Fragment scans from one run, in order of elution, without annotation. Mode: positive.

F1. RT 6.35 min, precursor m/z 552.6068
#,m/z,relative abundance
1,552.6064,999
2,296.3200,611
3,297.3231,138
4,534.5933,93
5,300.3151,72
6,535.6004,37
7,550.6251,33
8,282.3023,18
9,268.2868,17
10,298.3273,16
11,324.3535,15
12,301.3187,14

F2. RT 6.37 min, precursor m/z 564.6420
#,m/z,relative abundance
1,564.6415,999
2,284.3145,24

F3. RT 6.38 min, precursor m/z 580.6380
#,m/z,relative abundance
1,580.6389,999
2,324.3536,220
3,296.3199,194
4,578.6586,184
5,268.2858,84
6,562.6281,81
7,352.3839,78
8,325.3559,68
9,563.6328,42
10,297.3237,40
11,300.3140,31
12,368.3433,25
13,353.3900,22
14,328.3493,13
15,269.2909,11
16,311.2831,10
17,97.0729,9
18,356.3788,8
19,369.3485,7
20,272.2869,7
21,310.3336,7
22,298.3284,7

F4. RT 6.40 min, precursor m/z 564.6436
#,m/z,relative abundance
1,564.6453,999
2,563.3818,21
3,564.5312,18

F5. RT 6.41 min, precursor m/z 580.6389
#,m/z,relative abundance
1,580.6379,999
2,296.3199,206
3,578.6581,194
4,324.3518,190
5,268.2881,93
6,352.3850,79
7,562.6290,69
8,297.3228,69
9,325.3570,62
10,563.6275,39
11,368.3408,31
12,353.3873,26
13,328.3481,23
14,311.2838,20
15,269.2878,17
16,272.2831,17
17,300.3152,17
18,310.3347,13
19,123.0902,11
20,338.3665,9
21,301.3171,9
22,564.6230,9

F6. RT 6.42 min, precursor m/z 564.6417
#,m/z,relative abundance
1,564.6426,999
2,311.2837,40
3,562.1357,25

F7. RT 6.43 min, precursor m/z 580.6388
#,m/z,relative abundance
1,580.6375,999
2,578.6596,224
3,296.3205,204
4,324.3533,192
5,268.2860,78
6,352.3848,60
7,562.6245,59
8,297.3260,53
9,325.3559,42
10,563.6323,37
11,300.3172,35
12,328.3489,27
13,368.3418,24
14,269.2911,21
15,353.3863,15
16,311.2831,12
17,564.6426,11
18,356.3789,8
19,270.2945,8
20,310.3371,7
21,282.3041,7
22,272.2848,7

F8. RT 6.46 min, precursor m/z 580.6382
#,m/z,relative abundance
1,580.6387,999
2,324.3527,213
3,578.6591,191
4,296.3201,173
5,268.2863,77
6,562.6266,74
7,352.3873,49
8,297.3220,47
9,325.3571,43
10,328.3457,31
11,368.3465,30
12,563.6303,30
13,300.3138,26
14,269.2875,16
15,353.3880,15
16,272.2856,12
17,311.2846,12
18,369.3515,10
19,356.3840,10
20,301.3169,8
21,310.3336,8
22,564.6307,8

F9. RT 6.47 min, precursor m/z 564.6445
#,m/z,relative abundance
1,564.6416,999
2,123.0158,16
3,184.0541,15
4,121.0762,14
5,548.6150,13

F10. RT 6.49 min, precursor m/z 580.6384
#,m/z,relative abundance
1,580.6381,999
2,578.6583,226
3,296.3207,198
4,324.3530,193
5,562.6292,96
6,268.2869,86
7,352.3834,77
8,297.3210,48
9,325.3566,41
10,353.3918,38
11,563.6330,32
12,328.3456,27
13,300.3160,23
14,269.2893,18
15,368.3464,16
16,282.3038,15
17,272.2846,14
18,329.3490,9
19,310.3369,8
20,298.3254,8
21,356.3768,8
22,338.3690,8

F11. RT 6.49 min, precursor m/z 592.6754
#,m/z,relative abundance
1,592.6749,999
2,576.6454,6
3,590.6544,6
4,284.3168,5

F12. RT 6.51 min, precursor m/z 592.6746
#,m/z,relative abundance
1,592.6746,999
2,284.3202,9
3,282.3069,9
4,340.3850,5

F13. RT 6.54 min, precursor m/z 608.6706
#,m/z,relative abundance
1,608.6694,999
2,296.3199,228
3,352.3856,226
4,590.6575,74
5,353.3890,53
6,297.3228,53
7,591.6623,42
8,356.3801,27
9,300.3150,26
10,338.3701,12
11,324.3535,12
12,282.3040,10
13,301.3199,8
14,354.3937,7
15,592.6646,7
16,606.6531,6
17,357.3833,5

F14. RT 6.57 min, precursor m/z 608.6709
#,m/z,relative abundance
1,608.6698,999
2,296.3201,245
3,352.3848,213
4,590.6593,78
5,353.3899,66
6,297.3224,53
7,591.6606,34
8,300.3148,25
9,356.3822,23
10,282.3025,13
11,324.3520,13
12,338.3689,13
13,355.0610,10
14,357.3851,9
15,606.6540,8
16,592.6668,6
17,354.3931,6
18,301.3196,6
19,298.3278,6

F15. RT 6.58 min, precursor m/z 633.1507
#,m/z,relative abundance
1,633.1484,999
2,357.0600,128
3,301.0492,68
4,223.0476,56
5,358.0623,53
6,299.0545,50
7,356.0623,48
8,284.9943,45
9,355.0604,45
10,359.0221,39
11,225.0321,33
12,286.9933,31
13,361.0196,30
14,373.1037,27
15,286.0014,26
16,227.0274,25
17,268.9894,24
18,224.0485,22
19,73.0132,21
20,371.0946,20
21,343.0006,18
22,431.0806,14

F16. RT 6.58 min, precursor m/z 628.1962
#,m/z,relative abundance
1,355.0613,999
2,223.0474,490
3,299.0508,460
4,356.0631,390
5,284.9986,365
6,359.0179,263
7,225.0267,245
8,371.0924,182
9,357.0585,172
10,300.0504,168
11,281.0390,146
12,224.0485,137
13,73.0132,127
14,266.9839,108
15,360.0210,81
16,207.0146,77
17,373.0771,75
18,149.0222,69
19,167.0348,67
20,268.9671,63
21,285.9978,60
22,429.0843,56

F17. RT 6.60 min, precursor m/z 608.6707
#,m/z,relative abundance
1,608.6701,999
2,296.3200,217
3,352.3860,216
4,590.6601,71
5,353.3890,62
6,297.3232,53
7,591.6624,33
8,300.3154,25
9,356.3795,21
10,355.0624,15
11,324.3518,12
12,338.3678,10
13,606.6597,10
14,282.3047,10
15,354.3897,7
16,592.6667,7
17,223.0469,7
18,301.3214,6
19,284.9981,5

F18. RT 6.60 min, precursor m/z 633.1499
#,m/z,relative abundance
1,633.1493,999
2,357.0605,131
3,223.0470,75
4,356.0651,61
5,301.0475,51
6,225.0382,43
7,286.9971,40
8,300.0479,37
9,352.3829,37
10,373.0888,36
11,268.9809,30
12,358.0605,26
13,282.0383,24
14,355.0596,23
15,224.0461,23
16,324.3524,22
17,361.0183,21
18,285.9958,21
19,374.0883,19
20,431.0874,18
21,359.0180,15
22,227.0226,14

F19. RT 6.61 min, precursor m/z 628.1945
#,m/z,relative abundance
1,355.0606,999
2,299.0508,452
3,223.0475,441
4,356.0624,416
5,284.9972,383
6,225.0275,263
7,371.0945,252
8,359.0202,192
9,357.0572,168
10,300.0515,149
11,224.0478,117
12,285.9976,111
13,266.9843,107
14,429.0828,98
15,360.0196,91
16,373.0831,91
17,301.0488,90
18,167.0330,82
19,625.0424,70
20,281.0389,66
21,91.0276,60
22,149.0218,59

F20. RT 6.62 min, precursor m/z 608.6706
#,m/z,relative abundance
1,608.6703,999
2,296.3201,223
3,352.3857,213
4,590.6608,72
5,353.3892,57
6,297.3242,55
7,591.6631,32
8,300.3164,25
9,356.3796,24
10,324.3534,13
11,282.3026,10
12,338.3698,10
13,301.3196,8
14,355.0640,6
15,357.3838,6
16,284.9977,6
17,354.3919,6
18,592.6676,5
19,606.6552,5

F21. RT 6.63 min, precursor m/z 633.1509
#,m/z,relative abundance
1,633.1512,999
2,357.0664,122
3,356.0592,88
4,355.0610,73
5,358.0638,73
6,300.0490,69
7,361.0187,69
8,224.0481,63
9,631.4522,60
10,284.9965,47
11,299.0512,47
12,301.0486,46
13,225.0439,45
14,360.0208,45
15,373.0822,44
16,352.3828,43
17,223.0482,40
18,286.9973,39
19,282.0452,35
20,359.0214,32
21,193.0620,31
22,417.3694,30

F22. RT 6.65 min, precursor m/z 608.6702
#,m/z,relative abundance
1,608.6700,999
2,352.3857,214
3,296.3197,211
4,590.6602,70
5,353.3888,55
6,297.3231,48
7,591.6637,32
8,300.3151,25
9,356.3799,22
10,324.3539,14
11,282.3051,13
12,338.3698,12
13,592.6693,10
14,354.3925,8
15,357.3846,8
16,606.6579,7
17,301.3169,6
18,298.3259,5

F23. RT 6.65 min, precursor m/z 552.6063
#,m/z,relative abundance
1,552.6064,999
2,296.3202,534
3,297.3237,112
4,534.5952,81
5,300.3159,55
6,550.6271,40
7,535.5969,39
8,282.3047,21
9,268.2859,15
10,301.3189,14
11,324.3537,13
12,298.3281,11

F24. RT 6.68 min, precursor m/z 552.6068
#,m/z,relative abundance
1,552.6061,999
2,296.3199,579
3,297.3232,128
4,534.5945,86
5,300.3145,59
6,550.6267,46
7,535.5997,31
8,282.3027,21
9,298.3268,14
10,301.3173,14
11,268.2866,14

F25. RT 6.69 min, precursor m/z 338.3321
#,m/z,relative abundance
1,134.0718,999
2,256.2501,597
3,267.1842,202
4,266.1760,102
5,257.2526,94

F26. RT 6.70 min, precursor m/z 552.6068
#,m/z,relative abundance
1,552.6061,999
2,296.3201,574
3,297.3235,137
4,534.5947,90
5,300.3155,57
6,550.6272,46
7,535.5997,43
8,282.3033,24
9,268.2875,15
10,298.3269,14

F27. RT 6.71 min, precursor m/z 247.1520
#,m/z,relative abundance
1,124.0611,999
2,148.0638,328
3,107.0319,136
4,165.0921,128
5,125.0641,86
6,149.0685,35
7,189.0954,33

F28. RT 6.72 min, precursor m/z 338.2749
#,m/z,relative abundance
1,338.2750,999
2,134.0727,206
3,256.2536,116
4,266.1803,58
5,267.1844,43
6,135.0754,28
7,131.0614,27

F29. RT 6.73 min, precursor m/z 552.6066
#,m/z,relative abundance
1,552.6060,999
2,296.3200,596
3,297.3234,142
4,534.5963,82
5,300.3151,68
6,550.6263,42
7,535.5988,38
8,282.3035,27
9,268.2860,15
10,298.3281,14
11,324.3515,13
12,301.3172,12

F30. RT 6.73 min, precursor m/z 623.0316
#,m/z,relative abundance
1,623.0322,999
2,540.0038,941
3,477.9851,368
4,558.0155,310
5,455.9839,188
6,393.9644,186
7,475.9902,176
8,415.9653,135
9,413.9706,121
10,541.0076,105
11,331.9453,103
12,351.9518,70
13,289.9315,64
14,457.9799,53
15,269.9256,46
16,353.9482,44
17,291.9271,43
18,373.9560,42
19,559.0171,40
20,478.9836,38

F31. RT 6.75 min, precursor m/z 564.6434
#,m/z,relative abundance
1,564.6425,999
2,284.2817,22
3,310.3343,17
4,548.6213,12
5,561.3981,11
6,562.6290,11
7,284.3207,10
8,311.2838,10
9,283.2552,10
10,284.8038,7
11,561.3508,7

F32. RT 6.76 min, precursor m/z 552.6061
#,m/z,relative abundance
1,552.6060,999
2,296.3196,599
3,297.3233,135
4,534.5952,82
5,300.3154,56
6,550.6255,42
7,535.5994,34
8,282.3036,27
9,301.3179,14
10,268.2856,14
11,298.3265,13
12,324.3544,12

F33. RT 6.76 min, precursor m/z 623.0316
#,m/z,relative abundance
1,623.0314,999
2,540.0039,882
3,477.9857,322
4,558.0149,294
5,475.9892,203
6,393.9636,181
7,455.9825,156
8,413.9698,111
9,415.9657,108
10,541.0083,88
11,331.9438,85
12,351.9504,70
13,289.9314,68
14,457.9776,51
15,353.9472,46
16,287.9351,39

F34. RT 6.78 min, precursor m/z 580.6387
#,m/z,relative abundance
1,580.6382,999
2,578.6583,222
3,324.3522,198
4,296.3201,194
5,268.2874,91
6,352.3853,73
7,562.6279,70
8,297.3235,47
9,325.3567,42
10,563.6323,41
11,300.3158,30
12,328.3488,19
13,353.3892,17
14,269.2931,13
15,310.3372,9
16,272.2805,8
17,298.3245,7
18,356.3809,6
19,301.3194,6
20,282.3054,6
21,326.3578,6

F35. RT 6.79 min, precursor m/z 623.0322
#,m/z,relative abundance
1,623.0317,999
2,540.0044,854
3,477.9854,331
4,558.0161,288
5,475.9893,186
6,393.9639,178
7,455.9818,157
8,413.9727,124
9,415.9666,115
10,541.0072,94
11,331.9438,93
12,351.9510,53
13,457.9808,47
14,289.9316,45
15,329.9493,43
16,353.9460,43

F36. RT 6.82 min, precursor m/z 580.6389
#,m/z,relative abundance
1,580.6376,999
2,578.6594,237
3,296.3208,179
4,324.3532,172
5,562.6276,95
6,352.3871,61
7,268.2869,59
8,325.3567,42
9,297.3225,38
10,563.6306,36
11,300.3143,21
12,328.3476,17
13,353.3909,15
14,269.2889,15
15,310.3369,12
16,272.2836,11
17,356.3841,9
18,326.3607,8
19,338.3690,7
20,282.3028,6
21,564.6315,6
22,270.2996,5

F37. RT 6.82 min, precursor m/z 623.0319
#,m/z,relative abundance
1,623.0319,999
2,540.0038,896
3,477.9850,331
4,558.0151,256
5,475.9904,203
6,455.9828,188
7,393.9639,188
8,415.9661,127
9,413.9698,116
10,331.9444,112
11,541.0074,89
12,351.9512,70
13,289.9311,60
14,457.9785,54
15,620.7106,46
16,329.9467,41
17,353.9484,40
18,373.9557,39

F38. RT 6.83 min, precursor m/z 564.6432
#,m/z,relative abundance
1,564.6437,999
2,284.2832,16
3,312.3170,14
4,312.3538,13
5,310.3380,13
6,562.4155,10
7,548.6060,8
8,562.6366,8
9,310.3020,8
10,295.1351,7
11,296.3195,7
12,561.4048,7

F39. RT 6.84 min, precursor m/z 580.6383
#,m/z,relative abundance
1,580.6384,999
2,578.6586,215
3,296.3200,185
4,324.3523,159
5,268.2864,83
6,562.6262,79
7,352.3845,59
8,325.3557,47
9,297.3232,43
10,563.6294,41
11,300.3145,22
12,353.3875,21
13,328.3492,16
14,269.2895,15
15,310.3380,9
16,282.3057,9
17,564.6354,8
18,356.3779,8
19,272.2805,6
20,311.3417,5

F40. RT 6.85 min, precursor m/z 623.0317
#,m/z,relative abundance
1,623.0316,999
2,540.0035,835
3,477.9856,279
4,558.0152,264
5,475.9900,192
6,393.9634,175
7,455.9840,157
8,415.9660,127
9,413.9713,118
10,331.9443,94
11,541.0063,89
12,289.9316,59
13,351.9520,58
14,457.9801,49
15,353.9475,39
16,478.9832,38
17,620.7045,36
18,269.9237,34

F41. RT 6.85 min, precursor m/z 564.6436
#,m/z,relative abundance
1,564.6437,999
2,284.3193,12
3,284.2820,11
4,282.3008,11
5,254.2706,10
6,312.3172,9
7,562.6174,9
8,311.2857,8
9,256.2838,8
10,184.8715,7
11,283.2518,7
12,109.0733,7
13,352.3807,7
14,310.3366,7
15,71.0533,6

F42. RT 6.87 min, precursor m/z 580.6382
#,m/z,relative abundance
1,580.6381,999
2,578.6586,234
3,324.3532,161
4,296.3197,159
5,562.6260,73
6,268.2870,62
7,352.3852,61
8,297.3245,45
9,563.6317,34
10,325.3557,31
11,328.3475,23
12,300.3143,16
13,353.3880,15
14,269.2908,14
15,272.2820,10
16,282.3044,8
17,310.3361,8
18,356.3802,8

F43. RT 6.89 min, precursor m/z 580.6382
#,m/z,relative abundance
1,580.6382,999
2,578.6589,233
3,296.3196,209
4,324.3526,201
5,562.6285,86
6,352.3853,85
7,268.2867,75
8,325.3562,53
9,297.3231,44
10,563.6285,35
11,300.3144,25
12,328.3456,23
13,353.3894,18
14,272.2820,11
15,269.2892,10
16,356.3801,8
17,310.3336,8
18,338.3701,7
19,329.3530,7
20,282.3050,7
21,326.3586,6
22,301.3185,6

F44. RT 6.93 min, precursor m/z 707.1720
#,m/z,relative abundance
1,707.1702,999
2,357.0587,98
3,355.0620,62
4,299.0507,58
5,356.0622,57
6,223.0486,56
7,184.0538,53
8,359.0237,52
9,361.0178,47
10,373.0917,43
11,301.0519,41
12,431.0844,38
13,300.0492,35
14,360.0208,32
15,284.9976,31
16,285.9996,28
17,224.0470,26
18,358.0543,25
19,430.0816,24
20,371.0917,22
21,341.0117,20
22,343.0039,19

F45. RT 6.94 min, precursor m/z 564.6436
#,m/z,relative abundance
1,564.6435,999
2,284.2840,16
3,312.3155,10
4,254.2724,10
5,311.2897,10
6,562.4026,8
7,549.6168,8
8,296.3178,8
9,310.3308,7
10,283.2509,7
11,282.2682,6
12,562.4409,6

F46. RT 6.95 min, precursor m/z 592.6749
#,m/z,relative abundance
1,592.6750,999
2,340.3828,9
3,284.3161,7
4,590.6591,5

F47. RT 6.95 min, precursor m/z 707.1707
#,m/z,relative abundance
1,707.1706,999
2,357.0597,105
3,356.0642,94
4,355.0611,89
5,223.0466,64
6,299.0486,61
7,184.0536,54
8,361.0172,52
9,359.0190,47
10,301.0470,47
11,358.0606,45
12,300.0522,40
13,225.0451,36
14,284.9979,33
15,431.0818,32
16,285.9974,29
17,286.9919,26
18,371.0972,25
19,283.0376,25
20,226.0245,24
21,224.0465,24
22,551.3286,22

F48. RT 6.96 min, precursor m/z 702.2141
#,m/z,relative abundance
1,355.0622,999
2,299.0512,529
3,359.0193,519
4,223.0465,436
5,284.9983,383
6,356.0600,380
7,371.0937,309
8,184.0528,290
9,429.0830,215
10,225.0263,186
11,360.0229,165
12,357.0574,156
13,281.0391,155
14,430.0839,146
15,297.0703,141
16,361.0228,131
17,224.0478,130
18,285.9989,118
19,341.0037,104
20,372.0936,97
21,266.9885,92
22,300.0508,91

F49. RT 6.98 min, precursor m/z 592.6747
#,m/z,relative abundance
1,592.6753,999
2,284.3199,11
3,340.3836,6
4,282.3006,5
5,590.6605,5

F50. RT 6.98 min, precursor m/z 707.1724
#,m/z,relative abundance
1,707.1716,999
2,184.0544,204
3,357.0587,189
4,355.0646,116
5,705.4911,113
6,663.4577,92
7,551.3283,85
8,607.3917,70
9,495.2645,62
10,703.4651,61
11,664.4508,54
12,439.1953,53
13,362.0197,46
14,225.0224,44
15,608.4053,44
16,293.1957,43
17,360.0170,43
18,299.0471,43
19,356.0651,43
20,704.6039,41
21,161.1091,40
22,431.0864,40

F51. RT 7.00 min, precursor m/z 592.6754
#,m/z,relative abundance
1,592.6749,999
2,284.3211,12
3,340.3835,9
4,590.6609,8

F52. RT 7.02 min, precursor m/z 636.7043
#,m/z,relative abundance
1,636.7039,999
2,352.3827,140
3,324.3514,121
4,634.6816,77
5,283.2519,65
6,296.3217,63
7,618.6884,61
8,633.4297,60
9,634.4315,57
10,325.3583,39
11,634.1540,36
12,123.0143,34
13,633.1508,34
14,469.3586,33
15,635.1497,33
16,619.6927,30
17,310.3383,28
18,237.1000,23
19,634.5114,23

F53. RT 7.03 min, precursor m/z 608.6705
#,m/z,relative abundance
1,608.6699,999
2,296.3199,233
3,352.3854,212
4,590.6589,71
5,353.3888,59
6,297.3233,54
7,591.6625,33
8,356.3808,27
9,300.3146,21
10,338.3701,13
11,324.3534,13
12,282.3031,9
13,357.3837,7
14,592.6637,7
15,354.3917,7
16,606.6562,7
17,301.3176,5

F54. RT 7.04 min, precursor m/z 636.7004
#,m/z,relative abundance
1,636.7023,999
2,352.3856,161
3,324.3519,157
4,325.3571,94
5,635.1418,91
6,634.6906,85
7,618.6875,79
8,356.3813,52
9,469.3560,41
10,634.4456,36
11,328.3467,32
12,353.3900,30
13,354.4014,26
14,633.4521,25
15,380.4111,24

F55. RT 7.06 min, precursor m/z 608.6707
#,m/z,relative abundance
1,608.6704,999
2,352.3852,228
3,296.3203,223
4,590.6596,78
5,353.3884,64
6,297.3235,53
7,591.6628,33
8,356.3810,24
9,300.3148,24
10,324.3518,13
11,338.3705,10
12,282.3025,9
13,357.3833,7
14,354.3933,7
15,592.6659,6
16,301.3177,6

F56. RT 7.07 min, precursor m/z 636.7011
#,m/z,relative abundance
1,636.7032,999
2,324.3526,163
3,352.3906,103
4,635.1488,80
5,618.6813,78
6,356.3841,48
7,634.6861,42
8,328.3433,38
9,283.2523,35
10,325.3547,34
11,634.1526,32
12,296.3256,31
13,311.2851,27
14,312.3134,26
15,380.4161,23
16,107.0579,22
17,353.3877,21

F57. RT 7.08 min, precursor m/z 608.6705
#,m/z,relative abundance
1,608.6702,999
2,296.3198,225
3,352.3853,206
4,590.6594,73
5,353.3882,60
6,297.3227,50
7,591.6633,34
8,356.3803,25
9,300.3153,24
10,324.3532,11
11,338.3696,10
12,282.3035,10
13,606.6545,7
14,298.3256,6
15,592.6642,6
16,301.3174,6
17,354.3914,6
18,357.3831,5

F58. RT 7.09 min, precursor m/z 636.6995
#,m/z,relative abundance
1,636.7028,999
2,324.3525,192
3,352.3873,152
4,634.6927,75
5,635.1516,69
6,353.3870,68
7,296.3240,42
8,311.2843,40
9,618.6847,34
10,328.3507,32
11,634.1495,30
12,619.7032,29
13,155.0861,27
14,219.1176,23
15,633.4503,23
16,325.3551,23

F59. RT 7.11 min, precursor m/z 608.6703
#,m/z,relative abundance
1,608.6703,999
2,296.3201,218
3,352.3855,207
4,590.6593,70
5,353.3893,59
6,297.3230,49
7,591.6641,32
8,300.3156,24
9,356.3799,20
10,324.3530,14
11,338.3683,11
12,282.3042,8
13,354.3922,6
14,592.6670,6
15,357.3841,6
16,301.3173,5

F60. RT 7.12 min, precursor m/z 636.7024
#,m/z,relative abundance
1,636.7006,999
2,324.3514,166
3,352.3833,138
4,634.6940,71
5,325.3520,61
6,356.3792,38
7,618.6788,34
8,635.1470,33
9,311.2844,29
10,634.1523,29
11,353.3817,26
12,619.6888,26
13,633.4157,24
14,340.3829,22
15,635.1852,22

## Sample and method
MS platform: impact HD
Run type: blank
Study: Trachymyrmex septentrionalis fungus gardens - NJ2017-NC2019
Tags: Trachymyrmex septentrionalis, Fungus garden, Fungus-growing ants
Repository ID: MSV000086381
